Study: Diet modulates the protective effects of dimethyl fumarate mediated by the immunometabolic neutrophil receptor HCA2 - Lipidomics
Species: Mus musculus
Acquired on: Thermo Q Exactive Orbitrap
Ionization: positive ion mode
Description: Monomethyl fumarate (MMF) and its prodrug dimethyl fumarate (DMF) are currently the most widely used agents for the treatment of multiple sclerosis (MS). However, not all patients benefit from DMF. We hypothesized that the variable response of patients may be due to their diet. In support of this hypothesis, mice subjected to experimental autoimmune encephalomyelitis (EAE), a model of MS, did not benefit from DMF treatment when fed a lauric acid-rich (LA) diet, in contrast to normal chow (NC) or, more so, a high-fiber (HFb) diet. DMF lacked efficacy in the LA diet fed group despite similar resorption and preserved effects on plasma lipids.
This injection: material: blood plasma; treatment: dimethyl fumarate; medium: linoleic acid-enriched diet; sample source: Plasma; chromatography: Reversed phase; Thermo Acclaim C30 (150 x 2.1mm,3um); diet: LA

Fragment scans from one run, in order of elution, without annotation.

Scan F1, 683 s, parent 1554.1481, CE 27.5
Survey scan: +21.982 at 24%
184.074   100;
786.604   5

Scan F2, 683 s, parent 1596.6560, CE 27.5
146.982   24;
184.074   100;
198.090   4;
603.537   7;
604.541   7;
625.519   25;
626.522   23;
627.525   9;
749.514   10;
750.516   13;
751.521   5;
808.584   10;
809.587   11;
810.594   8

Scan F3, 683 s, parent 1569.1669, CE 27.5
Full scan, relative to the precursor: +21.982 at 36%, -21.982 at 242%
146.982   58;
184.074   100;
462.608   8;
577.521   13;
599.505   31;
600.508   18;
603.546   9;
604.541   10;
625.517   53;
626.523   28;
681.087   7;
723.490   11;
724.501   13;
749.512   18;
750.515   13;
782.572   17;
783.575   11;
808.597   19;
809.584   17;
974.953   10;
987.264   8;
1086.946   9

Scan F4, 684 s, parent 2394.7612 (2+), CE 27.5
603.533   18;
625.521   49;
626.521   17;
648.569   10;
649.514   9;
749.511   54;
750.513   21;
802.867   9;
808.587   100;
809.593   37;
810.596   10;
1684.066   10;
2184.200   11;
2372.444   11;
4274.196   12

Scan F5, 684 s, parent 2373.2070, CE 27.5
184.074   100;
190.325   7;
216.541   7;
253.757   8;
267.723   8;
283.493   8;
443.277   9;
603.540   17;
625.520   59;
626.527   37;
749.512   44;
750.526   22;
808.590   43;
809.593   32;
1099.361   12;
1151.117   14;
1230.781   11;
1328.942   14;
1466.049   12

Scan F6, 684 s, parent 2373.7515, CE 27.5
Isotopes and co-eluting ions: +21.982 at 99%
184.074   100;
185.078   8;
197.956   9;
241.487   10;
328.684   11;
375.578   14;
415.752   13;
625.518   52;
626.518   33;
627.526   15;
749.513   44;
750.515   24;
808.584   74;
809.592   39;
896.637   13;
1935.618   18

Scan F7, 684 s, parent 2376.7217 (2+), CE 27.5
603.542   22;
625.523   60;
626.522   30;
749.510   65;
750.513   26;
802.591   16;
808.585   100;
809.590   40;
1143.754   19;
1386.010   20;
1822.692   21;
3419.044   23

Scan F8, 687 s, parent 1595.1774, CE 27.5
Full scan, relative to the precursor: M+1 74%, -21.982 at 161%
146.982   73;
184.074   40;
198.090   8;
465.239   5;
603.537   27;
604.540   16;
625.518   100;
626.522   62;
749.512   55;
750.514   33;
808.586   45;
809.590   37

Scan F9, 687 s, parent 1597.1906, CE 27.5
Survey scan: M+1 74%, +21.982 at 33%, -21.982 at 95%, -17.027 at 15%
125.000   4;
146.982   20;
184.074   100;
185.078   5;
603.537   5;
604.538   5;
625.519   19;
626.522   15;
627.526   7;
749.511   8;
750.513   8;
751.516   5;
808.586   7;
809.590   6;
810.591   5

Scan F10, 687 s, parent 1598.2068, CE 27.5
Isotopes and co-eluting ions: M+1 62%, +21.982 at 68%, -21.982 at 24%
146.982   13;
184.074   100;
185.077   5;
625.518   16;
626.522   8;
749.512   8;
808.587   7

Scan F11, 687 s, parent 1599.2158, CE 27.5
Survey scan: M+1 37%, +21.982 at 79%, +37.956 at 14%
146.983   12;
184.074   100;
185.078   9;
625.519   12;
626.522   10;
749.520   6;
750.522   6;
808.588   6;
809.596   4

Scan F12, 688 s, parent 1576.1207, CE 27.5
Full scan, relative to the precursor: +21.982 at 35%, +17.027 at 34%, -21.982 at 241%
146.982   20;
184.074   100;
185.078   19;
186.078   6;
603.540   12;
625.517   44;
749.509   21;
808.585   22

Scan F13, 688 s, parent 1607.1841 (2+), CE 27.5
298.282   7;
400.488   7;
603.539   25;
625.519   80;
626.519   34;
637.524   20;
638.528   12;
648.571   23;
649.519   14;
702.294   9;
749.509   64;
750.515   32;
761.517   17;
762.523   11;
772.562   14;
808.584   100;
809.584   52;
820.593   14;
832.587   14;
833.598   9;
1912.341   11;
3144.027   11

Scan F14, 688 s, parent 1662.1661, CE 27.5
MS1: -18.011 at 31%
129.430   4;
146.982   45;
164.787   4;
184.074   7;
198.090   6;
240.504   7;
339.909   6;
345.402   6;
350.218   5;
354.281   5;
395.532   7;
399.573   7;
478.735   6;
539.323   6;
603.539   31;
625.518   100;
749.513   61;
808.588   76;
1195.131   8

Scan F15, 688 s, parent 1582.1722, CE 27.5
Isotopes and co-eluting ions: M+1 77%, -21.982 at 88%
146.982   27;
184.074   100;
238.470   4;
387.318   5;
603.541   9;
613.522   7;
625.516   25;
626.527   6;
714.067   5;
737.518   6;
749.513   18;
796.589   6;
808.582   7

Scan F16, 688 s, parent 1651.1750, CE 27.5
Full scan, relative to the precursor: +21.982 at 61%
145.159   4;
146.982   16;
184.074   100;
205.726   4;
215.367   4;
248.605   4;
267.193   5;
271.060   5;
284.543   5;
306.961   5;
376.946   5;
625.517   21;
626.525   8;
749.519   17;
808.587   12;
907.834   7

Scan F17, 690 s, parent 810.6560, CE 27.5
86.097   5;
184.074   100

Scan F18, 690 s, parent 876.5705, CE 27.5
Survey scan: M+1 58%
86.097   34;
146.982   100;
465.238   4;
603.537   25;
625.519   90;
749.511   37;
808.585   28

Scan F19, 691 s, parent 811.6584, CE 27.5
86.097   5;
184.074   100;
185.077   14

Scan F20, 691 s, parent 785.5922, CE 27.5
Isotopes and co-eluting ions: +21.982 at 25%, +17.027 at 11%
184.074   100;
185.077   7

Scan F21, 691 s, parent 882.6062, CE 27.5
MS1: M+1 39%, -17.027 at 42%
89.060   38;
91.949   100;
91.955   68;
184.074   40;
209.224   46

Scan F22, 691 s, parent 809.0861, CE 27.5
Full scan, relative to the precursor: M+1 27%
86.097   35;
91.951   7;
95.086   4;
146.982   100;
184.074   42;
603.537   13;
625.519   39;
626.523   12;
749.514   9

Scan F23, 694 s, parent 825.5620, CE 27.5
86.097   4;
184.074   100;
185.078   14

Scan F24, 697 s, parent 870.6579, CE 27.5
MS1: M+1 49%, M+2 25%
86.097   6;
91.952   8;
184.074   100

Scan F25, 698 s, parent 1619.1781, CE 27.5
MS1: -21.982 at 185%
126.802   9;
146.982   55;
154.735   7;
161.702   8;
164.966   9;
168.275   8;
171.885   8;
184.074   100;
198.089   9;
237.316   10;
256.738   11;
310.762   11;
359.042   12;
437.023   12;
625.523   20;
675.540   22;
676.542   16;
749.525   15;
871.566   15

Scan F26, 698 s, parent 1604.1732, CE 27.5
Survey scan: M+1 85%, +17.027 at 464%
126.019   4;
135.002   5;
140.154   5;
146.982   18;
177.971   6;
184.074   100;
185.079   6;
224.454   7;
276.966   6;
336.545   8;
506.730   10;
506.805   13;
551.308   8;
675.537   17;
676.544   30;
677.539   12;
858.605   11;
859.604   11

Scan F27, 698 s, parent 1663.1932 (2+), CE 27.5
262.455   15;
371.111   17;
440.223   17;
472.613   18;
526.476   20;
651.531   39;
652.543   23;
675.532   100;
676.543   30;
764.168   20;
775.525   34;
799.537   57;
834.603   43;
858.606   32;
859.600   24;
1017.148   24;
1926.141   27;
2588.165   25;
2843.974   32;
3278.944   29

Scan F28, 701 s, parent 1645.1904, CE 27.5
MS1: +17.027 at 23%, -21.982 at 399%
146.982   76;
184.074   54;
198.090   13;
211.275   8;
227.713   9;
603.539   15;
625.519   55;
626.520   26;
651.535   51;
675.537   100;
676.535   52;
749.518   28;
763.515   12;
775.529   24;
799.535   36;
800.535   12;
808.590   15;
834.602   23;
858.597   14;
859.618   18

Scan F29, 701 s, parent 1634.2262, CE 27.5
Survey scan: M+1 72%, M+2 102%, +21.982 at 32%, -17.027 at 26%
146.982   14;
184.074   100;
185.077   5;
198.089   5;
625.522   5;
651.533   18;
652.534   8;
675.538   4;
775.535   8;
776.541   4;
834.592   7

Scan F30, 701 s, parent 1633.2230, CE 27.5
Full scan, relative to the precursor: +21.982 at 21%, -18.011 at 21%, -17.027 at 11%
146.982   12;
184.074   100;
185.077   5;
198.090   4;
651.537   12;
675.533   8;
676.542   6;
775.533   5
